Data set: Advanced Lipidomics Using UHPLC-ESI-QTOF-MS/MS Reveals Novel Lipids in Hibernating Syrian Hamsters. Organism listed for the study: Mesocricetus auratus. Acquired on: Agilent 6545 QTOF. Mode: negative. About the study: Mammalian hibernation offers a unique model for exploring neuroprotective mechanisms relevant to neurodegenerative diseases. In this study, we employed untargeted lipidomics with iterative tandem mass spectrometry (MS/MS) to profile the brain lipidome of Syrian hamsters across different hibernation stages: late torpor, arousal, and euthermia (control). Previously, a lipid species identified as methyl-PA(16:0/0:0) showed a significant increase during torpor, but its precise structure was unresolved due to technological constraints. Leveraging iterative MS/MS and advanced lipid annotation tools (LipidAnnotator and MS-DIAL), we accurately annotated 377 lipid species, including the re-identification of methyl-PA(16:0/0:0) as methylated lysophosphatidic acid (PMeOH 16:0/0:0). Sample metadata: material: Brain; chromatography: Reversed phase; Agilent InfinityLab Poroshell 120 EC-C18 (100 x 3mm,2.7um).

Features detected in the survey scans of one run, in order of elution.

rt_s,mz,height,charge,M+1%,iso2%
299,1095.022,1.8e3,2,124,-
299,1136.023,9.3e2,2,116,-
299,1084.032,2.9e3,2,111,-
300,461.362,8.1e2,1,42,-
300,102.931,5.9e2,-,-,-
300,471.368,2.5e3,1,30,-
300,172.998,6.1e2,-,-,-
301,681.528,1.3e3,-,-,-
301,860.600,1.0e3,-,-,-
301,830.553,8.0e2,-,-,-
301,493.308,6.3e2,-,-,-
301,812.508,6.0e2,-,-,-
301,921.616,2.4e3,1,41,16
301,478.361,1.1e3,-,-,-
301,701.475,1.0e3,1,57,-
302,594.510,3.5e3,1,44,12
302,680.526,3.0e3,-,-,-
302,630.486,2.1e3,-,-,-
302,708.503,1.3e3,1,47,-
302,632.485,7.2e2,1,51,-
302,1128.014,6.7e2,-,-,-
302,751.533,6.1e2,-,-,-
302,766.474,1.1e3,1,59,-
302,578.515,1.0e3,1,37,-
302,763.499,7.7e2,-,-,-
302,1167.512,7.3e2,-,-,-
302,477.358,3.5e3,-,-,-
302,1115.018,2.8e3,1,74,17
302,664.530,2.1e3,1,43,-
302,904.617,2.1e3,1,54,27
302,679.528,7.2e2,-,-,-
302,775.520,6.4e2,-,-,-
302,480.376,6.0e2,-,-,-
303,641.510,3.6e3,1,44,14
303,658.508,2.3e3,1,27,15
303,614.491,1.2e3,-,-,-
303,631.489,1.1e3,-,-,-
303,692.508,8.9e2,-,-,-
303,1156.018,1.1e3,2,120,-
303,1126.009,8.9e2,2,135,-
303,789.497,7.0e2,-,-,-
303,1128.516,6.3e2,-,-,-
303,1115.520,3.0e3,2,70,-
303,479.372,1.5e3,-,-,-
303,1167.010,7.9e2,1,82,48
303,752.494,8.0e2,-,-,-
304,656.538,7.6e2,-,-,-
304,469.296,1.7e3,-,-,-
304,641.571,1.2e3,1,46,-
304,433.331,6.0e2,-,-,-
305,447.293,8.7e2,-,-,-
305,669.603,1.5e3,1,47,-
305,615.494,6.7e2,-,-,-
305,918.596,8.6e2,1,50,-
305,285.181,1.5e3,-,-,-
305,431.335,1.1e3,1,39,-
306,451.337,7.6e2,-,-,-
306,769.502,7.1e2,-,-,-
306,822.546,6.1e2,-,-,-
306,806.552,6.0e2,-,-,-
306,758.533,1.2e3,1,61,28
306,607.421,9.3e2,1,46,-
306,513.354,6.3e2,-,-,-
307,84.011,8.9e2,-,-,-
307,403.264,6.3e2,-,-,-
307,512.354,6.8e2,-,-,-
307,619.468,1.3e3,-,-,-
308,753.505,6.5e2,-,-,-
308,520.351,6.5e2,-,-,-
308,451.329,6.0e2,-,-,-
308,473.374,6.1e2,-,-,-
309,828.619,7.7e2,1,74,-
309,561.416,6.8e2,-,-,-
309,519.347,1.5e3,-,-,-
309,537.379,5.9e2,-,-,-
309,639.495,2.0e3,1,47,-
309,576.498,6.7e2,-,-,-
309,612.475,7.8e2,1,53,-
309,690.493,7.6e2,1,49,-
310,662.515,1.3e3,1,67,-
310,875.463,7.4e2,-,-,-
310,519.280,1.5e3,1,35,-
310,998.591,1.2e3,-,-,-
311,932.583,3.3e3,1,47,-
311,916.588,3.0e3,1,49,-
311,461.362,9.6e2,1,44,-
311,771.481,7.4e2,-,-,-
311,814.524,6.3e2,1,48,-
311,901.544,5.9e2,1,41,-
311,938.569,5.9e2,-,-,-
311,1014.586,1.7e3,-,-,-
311,1080.593,6.0e2,1,59,-
311,999.594,8.0e2,1,44,-
312,1096.588,9.0e2,-,-,-
312,876.592,8.9e2,1,54,-
312,1015.589,8.4e2,1,55,-
313,902.602,1.8e3,1,43,18
313,820.533,6.0e2,-,-,-
314,521.274,1.7e3,-,-,-
314,513.335,3.7e3,1,35,36
314,922.628,6.0e2,1,81,-
314,748.513,9.0e2,-,-,-
315,454.393,5.8e2,-,-,-
315,749.518,8.0e2,-,-,-
316,89.024,6.5e2,-,-,-
316,833.573,1.9e3,-,-,-
316,732.518,8.8e2,1,60,-
316,804.538,7.2e2,-,-,-
316,860.598,1.1e3,1,52,-
316,774.527,1.0e3,1,68,-
317,832.570,3.5e3,-,-,-
317,914.572,1.1e3,1,52,-
317,522.277,6.7e2,-,-,-
317,79.965,6.0e2,-,-,-
318,353.335,6.9e2,-,-,-
318,253.082,6.1e2,-,-,-
319,517.298,8.6e2,-,-,-
319,168.972,1.3e3,-,-,-
319,917.539,8.6e2,1,45,-
320,396.316,6.3e2,-,-,-
320,426.366,7.4e2,-,-,-
321,485.363,9.8e2,-,-,-
321,338.307,8.0e2,-,-,-
321,675.021,6.2e2,-,-,-
321,949.475,8.6e2,-,-,-
322,938.484,1.8e3,-,-,-
322,949.976,9.1e2,-,-,-
322,397.368,7.2e2,-,-,-
323,938.985,1.8e3,2,70,-
323,99.023,8.4e2,-,-,-
324,758.533,1.7e3,-,-,-
324,754.508,1.1e3,1,58,-
324,131.034,8.7e2,-,-,-
324,127.076,6.3e2,-,-,-
324,126.058,6.3e2,-,-,-
325,1062.967,6.4e2,2,68,-
325,295.227,6.1e2,-,-,-
325,759.536,8.6e2,-,-,-
325,794.513,6.4e2,-,-,-
325,634.409,7.2e2,-,-,-
325,571.415,1.5e3,1,29,-
325,657.431,6.6e2,-,-,-
326,1040.984,9.5e2,2,83,-
326,1542.850,7.9e2,1,120,55
326,185.081,7.0e2,-,-,-
326,425.363,2.6e3,-,-,-
326,999.983,1.8e3,-,-,-
326,1040.483,9.0e2,-,-,-
327,1062.465,7.2e2,-,-,-
327,278.187,6.6e2,-,-,-
327,1000.985,6.0e2,-,-,-
327,639.494,7.5e2,-,-,-
327,636.520,1.1e3,1,46,-
327,703.490,1.0e3,1,54,-
328,470.278,2.5e3,-,-,-
328,901.543,6.0e2,1,61,-
328,747.516,9.8e2,-,-,-
328,121.029,8.3e2,-,-,-
328,756.519,6.8e2,-,-,-
329,660.426,7.4e2,-,-,-
329,597.431,1.4e3,1,37,-
330,171.066,1.2e3,-,-,-
330,742.538,1.0e3,-,-,-
330,731.519,7.9e2,-,-,-
330,981.463,6.7e2,-,-,-
330,969.471,1.3e3,2,101,-
330,1051.474,9.5e2,1,79,-
330,101.060,6.9e2,-,-,-
330,730.505,6.7e2,-,-,-
331,482.298,7.6e2,-,-,-
331,96.960,7.4e2,-,-,-
331,904.617,6.9e2,1,65,-
331,1021.463,6.8e2,2,102,-
331,999.481,1.8e3,1,77,-
331,1010.473,1.3e3,2,102,-
331,743.540,6.1e2,-,-,-
331,902.602,7.7e2,1,51,-
331,899.528,7.2e2,1,50,-
331,1051.976,1.2e3,-,-,-
331,939.464,6.7e2,1,49,-
331,94.991,5.9e2,-,-,-
332,497.340,1.4e3,1,42,45
332,87.045,1.1e3,-,-,-
332,970.474,9.9e2,-,-,-
332,187.097,8.5e2,-,-,-
333,833.573,9.6e2,-,-,-
333,376.285,8.6e2,-,-,-
333,822.528,1.1e3,1,53,-
333,729.506,8.1e2,-,-,-
334,469.292,1.1e3,-,-,-
334,821.527,1.1e3,-,-,-
334,440.381,6.0e2,-,-,-
335,820.525,1.8e3,-,-,-
335,459.368,1.5e3,1,37,-
336,469.295,1.1e3,-,-,-
336,878.611,7.9e2,-,-,-
338,485.384,1.2e3,1,48,-
338,517.298,7.7e2,1,51,-
339,123.969,6.1e2,-,-,-
339,225.160,2.0e3,-,-,-
